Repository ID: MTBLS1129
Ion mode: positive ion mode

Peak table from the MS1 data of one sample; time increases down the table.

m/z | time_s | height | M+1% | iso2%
517.909 | 152 | 4.3e3 | 96 | -
535.882 | 152 | 4.3e3 | 75 | -
295.128 | 152 | 3.7e3 | - | -
396.871 | 153 | 6.5e3 | 62 | -
130.158 | 153 | 8.8e3 | - | -
588.524 | 153 | 3.6e3 | 68 | -
588.779 | 153 | 3.5e3 | 48 | -
344.227 | 153 | 1.6e4 | 14 | -
327.200 | 154 | 2.3e4 | 15 | -
585.047 | 154 | 4.0e3 | 79 | -
139.018 | 154 | 9.1e3 | - | -
218.151 | 154 | 6.7e3 | - | -
585.299 | 154 | 5.2e3 | - | -
255.945 | 155 | 1.6e4 | - | -
257.979 | 155 | 5.4e3 | - | -
298.039 | 155 | 4.8e3 | - | -
547.758 | 155 | 3.4e3 | 58 | -
372.217 | 155 | 3.8e3 | - | -
526.296 | 155 | 3.5e3 | - | -
358.197 | 155 | 6.4e3 | - | -
472.287 | 155 | 4.8e3 | 55 | -
629.320 | 156 | 4.4e3 | - | -
719.073 | 156 | 3.4e3 | - | -
583.280 | 156 | 4.3e3 | - | -
578.805 | 156 | 8.8e3 | - | -
932.264 | 156 | 8.4e3 | - | -
745.652 | 156 | 6.3e3 | - | -
666.341 | 156 | 6.0e3 | - | -
932.072 | 156 | 5.2e3 | - | -
711.944 | 156 | 5.0e3 | - | -
652.571 | 156 | 3.9e3 | - | -
718.930 | 156 | 3.8e3 | - | -
834.078 | 156 | 3.7e3 | - | -
661.204 | 156 | 3.4e4 | - | -
679.211 | 156 | 3.3e4 | - | -
578.178 | 156 | 2.9e4 | 56 | -
578.557 | 156 | 2.8e4 | - | -
660.490 | 156 | 2.8e4 | 26 | -
792.077 | 156 | 2.7e4 | - | -
621.318 | 156 | 2.7e4 | - | -
924.678 | 156 | 2.4e4 | 8 | -
621.573 | 156 | 2.3e4 | - | -
679.355 | 156 | 2.3e4 | - | -
710.504 | 156 | 2.2e4 | - | -
621.195 | 156 | 2.1e4 | 54 | -
924.880 | 156 | 1.9e4 | - | -
791.910 | 156 | 1.9e4 | 122 | -
661.343 | 156 | 1.9e4 | - | -
924.478 | 156 | 1.8e4 | 22 | -
792.412 | 156 | 1.8e4 | - | -
993.503 | 156 | 1.6e4 | 13 | -
594.310 | 156 | 1.5e4 | - | -
925.078 | 156 | 1.4e4 | - | -
578.056 | 156 | 1.4e4 | 12 | -
771.404 | 156 | 1.4e4 | - | -
679.495 | 156 | 1.4e4 | - | -
828.756 | 156 | 1.3e4 | - | -
834.412 | 156 | 1.3e4 | 81 | -
594.435 | 156 | 1.2e4 | - | -
776.893 | 156 | 1.1e4 | 121 | -
993.302 | 156 | 1.1e4 | 34 | -
715.498 | 156 | 1.0e4 | - | -
777.390 | 156 | 1.0e4 | - | -
678.784 | 156 | 9.8e3 | 36 | -
594.563 | 156 | 9.7e3 | - | -
671.207 | 156 | 8.5e3 | - | -
666.193 | 156 | 8.2e3 | - | -
715.213 | 156 | 8.1e3 | - | -
925.279 | 156 | 7.7e3 | - | -
679.641 | 156 | 7.6e3 | - | -
950.290 | 156 | 7.5e3 | - | -
666.334 | 156 | 7.4e3 | - | -
621.071 | 156 | 7.4e3 | - | -
791.741 | 156 | 7.2e3 | - | -
950.087 | 156 | 7.2e3 | - | -
932.467 | 156 | 6.8e3 | - | -
950.491 | 156 | 6.7e3 | - | -
792.747 | 156 | 6.4e3 | - | -
666.478 | 156 | 6.1e3 | - | -
621.828 | 156 | 6.1e3 | - | -
932.064 | 156 | 5.8e3 | - | -
950.689 | 156 | 5.5e3 | - | -
452.729 | 156 | 5.5e3 | 46 | -
745.508 | 156 | 5.4e3 | - | -
798.402 | 156 | 5.3e3 | 79 | -
671.349 | 156 | 5.2e3 | - | -
932.670 | 156 | 4.9e3 | - | -
745.795 | 156 | 4.7e3 | - | -
774.395 | 156 | 4.7e3 | - | -
776.726 | 156 | 4.6e3 | 69 | -
715.939 | 156 | 4.5e3 | - | -
695.077 | 156 | 4.3e3 | - | -
798.236 | 156 | 4.3e3 | 127 | -
562.423 | 156 | 4.2e3 | - | -
578.930 | 156 | 4.1e3 | - | -
594.064 | 156 | 4.1e3 | - | -
684.632 | 156 | 4.0e3 | - | -
712.220 | 156 | 3.9e3 | - | -
652.448 | 156 | 3.9e3 | 60 | -
993.097 | 156 | 3.8e3 | - | -
694.930 | 156 | 3.7e3 | - | -
783.383 | 156 | 3.6e3 | - | -
670.635 | 156 | 3.6e3 | - | -
831.750 | 156 | 3.4e3 | 84 | -
694.784 | 156 | 3.3e3 | - | -
695.217 | 156 | 3.3e3 | - | -
587.433 | 156 | 3.3e3 | - | -
621.450 | 157 | 2.6e4 | - | -
678.929 | 157 | 2.5e4 | - | -
709.651 | 157 | 2.3e4 | 38 | -
652.804 | 157 | 2.1e4 | 67 | -
827.755 | 157 | 1.5e4 | - | -
777.056 | 157 | 1.5e4 | - | -
993.709 | 157 | 1.4e4 | - | -
670.921 | 157 | 1.3e4 | - | -
642.482 | 157 | 1.2e4 | - | -
993.905 | 157 | 1.2e4 | - | -
671.066 | 157 | 1.1e4 | - | -
715.356 | 157 | 1.1e4 | - | -
594.187 | 157 | 1.0e4 | 48 | -
642.622 | 157 | 1.0e4 | - | -
782.572 | 157 | 1.0e4 | - | -
642.338 | 157 | 9.6e3 | - | -
834.245 | 157 | 9.2e3 | 134 | -
670.782 | 157 | 8.7e3 | - | -
715.641 | 157 | 8.3e3 | - | -
782.409 | 157 | 7.6e3 | 131 | -
994.103 | 157 | 7.4e3 | - | -
666.055 | 157 | 6.6e3 | - | -
642.767 | 157 | 6.6e3 | - | -
621.820 | 157 | 6.5e3 | - | -
562.295 | 157 | 6.1e3 | - | -
448.189 | 157 | 6.0e3 | 76 | -
782.909 | 157 | 6.0e3 | - | -
715.793 | 157 | 5.8e3 | - | -
587.183 | 157 | 5.7e3 | - | -
671.357 | 157 | 5.2e3 | - | -
712.076 | 157 | 5.0e3 | - | -
587.308 | 157 | 4.8e3 | - | -
587.059 | 157 | 4.3e3 | 52 | -
642.910 | 157 | 4.2e3 | - | -
562.170 | 157 | 4.2e3 | 47 | -
642.194 | 157 | 4.1e3 | - | -
749.061 | 157 | 4.0e3 | 50 | -
621.949 | 157 | 3.7e3 | 63 | -
830.427 | 157 | 3.7e3 | - | -
840.735 | 157 | 3.5e3 | - | -
869.594 | 157 | 3.3e3 | 82 | -
749.391 | 157 | 9.5e3 | 68 | -
749.224 | 157 | 8.7e3 | 104 | -
924.272 | 157 | 6.8e3 | - | -
712.086 | 157 | 4.8e3 | - | -
745.415 | 157 | 8.9e3 | 32 | -
392.187 | 157 | 6.9e3 | 34 | -
373.216 | 157 | 5.0e3 | - | -
520.511 | 158 | 4.8e3 | - | -
456.848 | 158 | 1.1e4 | - | -
574.500 | 158 | 9.4e3 | - | -
574.695 | 158 | 9.2e3 | - | -
456.646 | 158 | 7.9e3 | - | -
574.294 | 158 | 7.2e3 | - | -
570.804 | 158 | 6.1e3 | - | -
570.554 | 158 | 5.5e3 | 72 | -
442.590 | 158 | 5.5e3 | - | -
717.864 | 158 | 4.2e3 | - | -
520.309 | 158 | 4.1e3 | - | -
566.056 | 158 | 3.7e3 | - | -
677.498 | 158 | 1.4e4 | - | -
790.244 | 158 | 8.4e3 | - | -
592.936 | 158 | 8.0e3 | - | -
593.064 | 158 | 7.4e3 | - | -
165.046 | 158 | 6.2e3 | - | -
646.628 | 158 | 5.4e3 | - | -
754.398 | 158 | 4.6e3 | - | -
574.892 | 158 | 4.6e3 | - | -
320.125 | 158 | 4.5e3 | - | -
646.488 | 158 | 4.2e3 | - | -
565.804 | 158 | 3.7e3 | 67 | -
718.114 | 158 | 3.3e3 | - | -
677.641 | 159 | 1.3e4 | - | -
677.351 | 159 | 8.7e3 | - | -
677.782 | 159 | 8.3e3 | - | -
790.074 | 159 | 7.2e3 | 126 | -
592.812 | 159 | 6.2e3 | 47 | -
790.578 | 159 | 5.6e3 | - | -
593.186 | 159 | 5.2e3 | - | -
565.928 | 159 | 5.2e3 | - | -
677.926 | 159 | 5.0e3 | - | -
646.775 | 159 | 5.0e3 | - | -
677.210 | 159 | 3.5e3 | - | -
646.919 | 159 | 3.4e3 | - | -
257.975 | 159 | 5.2e3 | - | -
177.138 | 159 | 3.3e3 | - | -
388.253 | 160 | 2.5e4 | 15 | -
371.226 | 160 | 1.3e4 | - | -
409.180 | 160 | 3.3e3 | 29 | -
593.907 | 160 | 2.8e4 | - | -
594.108 | 160 | 2.2e4 | - | -
593.708 | 160 | 1.6e4 | 17 | -
594.309 | 160 | 1.4e4 | - | -
